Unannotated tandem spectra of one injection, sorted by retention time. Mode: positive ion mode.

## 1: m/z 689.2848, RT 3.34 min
180.1020 ... 14.33, 271.1437 ... 4.10, 299.1391 ... 15.95, 329.1489 ... 9.97, 343.1655 ... 41.99, 344.1726 ... 88.13, 345.1779 ... 4.54, 466.2328 ... 45.36, 591.2242 ... 4.47, 591.3174 ... 100.00, 592.3182 ... 11.02

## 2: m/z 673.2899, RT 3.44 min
285.1585 ... 4.94, 343.1654 ... 36.67, 344.1731 ... 100.00, 345.1761 ... 11.01, 469.2571 ... 5.69, 548.2060 ... 9.17, 673.2899 ... 31.71

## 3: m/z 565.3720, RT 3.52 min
84.0809 ... 2.33, 147.8138 ... 1.79, 179.8712 ... 1.70, 180.1022 ... 1.72, 191.0749 ... 1.64, 377.3120 ... 1.60, 395.1461 ... 2.09, 547.3690 ... 2.02, 565.3723 ... 100.00

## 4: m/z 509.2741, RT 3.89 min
126.0912 ... 4.03, 144.0807 ... 36.08, 168.1015 ... 16.53, 180.1017 ... 100.00, 181.1053 ... 5.14, 217.0969 ... 11.52, 293.1851 ... 7.29, 305.1852 ... 7.80

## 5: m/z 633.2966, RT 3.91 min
63.0671 ... 4.11, 126.0343 ... 4.48, 140.0680 ... 27.73, 180.1019 ... 11.05, 383.1269 ... 100.00, 384.1310 ... 10.80, 401.1391 ... 68.21, 402.1393 ... 5.92, 508.2107 ... 82.91, 509.2114 ... 7.31, 526.2237 ... 5.54, 531.8187 ... 5.44, 633.2988 ... 52.59

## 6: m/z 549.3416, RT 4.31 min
299.1745 ... 40.89, 300.1822 ... 100.00, 301.1860 ... 8.86, 424.2587 ... 10.30, 425.2665 ... 14.88, 549.3409 ... 47.90

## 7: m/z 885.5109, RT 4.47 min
89.0596 ... 4.78, 180.1020 ... 12.35, 343.1651 ... 100.00, 344.1725 ... 6.83, 441.2658 ... 6.32, 468.2466 ... 20.52, 635.3378 ... 15.76, 760.4266 ... 12.99, 885.5087 ... 16.87

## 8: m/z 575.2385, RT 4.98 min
83.0857 ... 4.60, 126.0914 ... 4.46, 270.0750 ... 4.81, 312.0859 ... 7.23, 330.0970 ... 65.72, 331.1005 ... 5.55, 450.1548 ... 100.00, 451.1580 ... 11.19, 575.2389 ... 20.61

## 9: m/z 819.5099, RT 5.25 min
355.2631 ... 10.14, 373.2742 ... 14.54, 413.2664 ... 100.00, 414.2701 ... 19.82, 427.1929 ... 7.97, 429.2306 ... 20.78, 445.2035 ... 41.02, 446.2062 ... 9.70, 447.2422 ... 83.84, 448.2452 ... 4.00, 465.2532 ... 11.24, 819.5061 ... 7.15

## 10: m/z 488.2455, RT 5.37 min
81.0700 ... 4.88, 95.0854 ... 9.18, 109.1012 ... 4.98, 119.0857 ... 4.26, 121.1012 ... 5.00, 123.1166 ... 4.30, 145.1008 ... 4.86, 159.1171 ... 4.38, 309.2567 ... 4.04, 373.1673 ... 4.55, 407.1677 ... 4.56, 409.1832 ... 10.25, 411.1985 ... 88.92, 412.2021 ... 8.36, 429.2090 ... 100.00, 430.2121 ... 12.95, 445.2000 ... 4.34, 446.2039 ... 27.20, 447.2122 ... 54.44, 452.2252 ... 7.57, 464.2162 ... 10.99, 465.2151 ... 11.72

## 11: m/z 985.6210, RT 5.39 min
83.0855 ... 4.36, 180.1017 ... 11.69, 206.1178 ... 5.78, 345.1803 ... 17.25, 470.2670 ... 15.17, 490.3304 ... 12.98, 508.3411 ... 8.98, 532.3409 ... 18.14, 550.3524 ... 100.00, 551.3566 ... 11.60, 568.3646 ... 19.76, 595.3510 ... 26.71, 657.4251 ... 8.29, 675.4382 ... 32.50, 693.4487 ... 29.44, 694.4525 ... 4.71

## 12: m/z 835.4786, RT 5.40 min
355.1727 ... 10.71, 371.1656 ... 10.32, 377.1407 ... 4.02, 385.1470 ... 8.33, 387.1614 ... 10.57, 409.1849 ... 10.05, 415.1925 ... 4.69, 427.1938 ... 21.26, 444.2024 ... 8.54, 445.2037 ... 100.00, 445.2624 ... 5.00, 446.2089 ... 12.32, 463.2141 ... 26.44, 835.4821 ... 65.48

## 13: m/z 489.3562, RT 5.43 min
67.0547 ... 4.16, 81.0701 ... 6.53, 93.0698 ... 5.63, 95.0856 ... 16.59, 97.0648 ... 3.99, 105.0698 ... 4.42, 107.0854 ... 13.22, 109.1013 ... 25.66, 119.0857 ... 5.63, 121.1010 ... 6.03, 123.1169 ... 5.14, 133.1011 ... 6.69, 135.1171 ... 6.00, 145.1013 ... 5.66, 147.1167 ... 5.04, 149.0963 ... 4.93, 161.1328 ... 6.56, 187.1111 ... 5.90, 193.1587 ... 5.01, 453.3365 ... 12.61, 471.3491 ... 5.70, 489.3622 ... 100.00

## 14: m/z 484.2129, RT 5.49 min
81.0701 ... 8.65, 95.0857 ... 4.03, 443.1877 ... 22.51, 461.1985 ... 100.00, 462.1982 ... 15.82

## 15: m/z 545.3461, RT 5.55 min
151.1125 ... 3.43, 527.3318 ... 7.29, 541.8837 ... 4.89, 545.3402 ... 100.00

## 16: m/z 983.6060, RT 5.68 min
180.1018 ... 11.52, 345.1794 ... 6.16, 470.2656 ... 7.44, 506.3261 ... 23.01, 548.3341 ... 14.09, 566.3473 ... 100.00, 567.3518 ... 11.27, 595.3497 ... 11.53, 691.4304 ... 18.74

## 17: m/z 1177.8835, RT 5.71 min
215.1796 ... 4.98, 321.2573 ... 4.11, 339.2684 ... 10.34, 357.2791 ... 100.00, 358.2823 ... 11.18, 375.2894 ... 6.55

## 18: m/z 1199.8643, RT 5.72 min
413.2661 ... 21.11, 414.2689 ... 17.04, 415.2821 ... 100.00, 416.2852 ... 13.07

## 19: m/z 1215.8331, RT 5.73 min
430.2385 ... 5.93, 431.2499 ... 5.69, 435.2489 ... 100.00, 447.2422 ... 39.23, 448.2450 ... 27.08, 449.2537 ... 21.22, 680.7125 ... 4.56, 720.3138 ... 4.28

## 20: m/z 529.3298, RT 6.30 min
60.9455 ... 2.20, 359.2012 ... 5.15, 377.2115 ... 22.69, 511.3123 ... 3.29, 529.3362 ... 100.00

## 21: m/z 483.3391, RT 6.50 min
86.0967 ... 4.74, 97.0269 ... 4.39, 104.1070 ... 100.00, 105.1101 ... 7.28, 121.1020 ... 4.52, 184.0732 ... 9.73

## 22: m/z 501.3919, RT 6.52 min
66.0670 ... 1.98, 69.0140 ... 2.17, 157.8326 ... 2.42, 173.9810 ... 2.41, 187.1096 ... 2.59, 193.1202 ... 3.66, 323.2549 ... 5.60, 331.2603 ... 31.94, 332.2658 ... 5.78, 483.3473 ... 2.81, 485.8860 ... 2.97, 501.3912 ... 100.00

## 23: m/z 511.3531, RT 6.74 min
332.2920 ... 11.43, 339.2910 ... 4.52, 403.3315 ... 5.13, 447.3556 ... 100.00, 448.3599 ... 11.40, 469.3295 ... 9.52, 470.3326 ... 6.37, 511.3535 ... 88.13

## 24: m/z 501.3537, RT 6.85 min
68.0481 ... 2.57, 89.0599 ... 3.42, 103.9295 ... 3.29, 187.9913 ... 3.11, 208.8213 ... 2.49, 483.3474 ... 3.98, 501.3525 ... 100.00

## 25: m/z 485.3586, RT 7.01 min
77.9319 ... 0.76, 109.1007 ... 1.02, 150.8989 ... 0.98, 321.2772 ... 5.06, 322.2801 ... 1.60, 485.3606 ... 100.00

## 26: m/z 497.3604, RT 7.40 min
101.0919 ... 3.67, 292.0624 ... 4.39, 345.2381 ... 5.42, 479.3473 ... 22.72, 497.3654 ... 100.00

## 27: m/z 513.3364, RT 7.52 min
63.9602 ... 1.91, 69.9930 ... 1.89, 152.1644 ... 2.22, 215.1521 ... 2.18, 273.2518 ... 2.76, 336.8467 ... 2.32, 341.3025 ... 3.19, 361.2172 ... 18.66, 450.7729 ... 2.45, 513.3373 ... 100.00

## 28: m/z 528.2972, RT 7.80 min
60.0337 ... 4.87, 98.1264 ... 4.98, 115.1470 ... 5.59, 203.0220 ... 9.58, 213.8046 ... 5.48, 349.1837 ... 34.11, 351.1992 ... 54.49, 363.2001 ... 12.24, 369.2073 ... 53.32, 381.2089 ... 21.45, 454.7287 ... 6.10, 469.2618 ... 48.66, 487.2493 ... 100.00, 488.2548 ... 12.27

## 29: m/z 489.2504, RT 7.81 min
64.0258 ... 5.37, 93.0930 ... 6.04, 104.9415 ... 6.26, 130.0985 ... 6.59, 185.0465 ... 7.31, 189.0053 ... 10.86, 199.0281 ... 9.97, 213.0425 ... 29.30, 217.0367 ... 27.03, 227.0568 ... 24.37, 231.0530 ... 12.62, 263.0580 ... 29.91, 277.0721 ... 8.22, 281.1021 ... 8.94, 351.1831 ... 31.30, 489.2502 ... 100.00

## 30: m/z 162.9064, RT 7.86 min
53.0415 ... 22.53, 60.0913 ... 19.48, 105.0339 ... 94.70, 113.9633 ... 39.51, 117.9793 ... 30.21, 122.0712 ... 35.96, 131.9740 ... 100.00

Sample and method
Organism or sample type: Rattus norvegicus
Instrument: maXis
Sample: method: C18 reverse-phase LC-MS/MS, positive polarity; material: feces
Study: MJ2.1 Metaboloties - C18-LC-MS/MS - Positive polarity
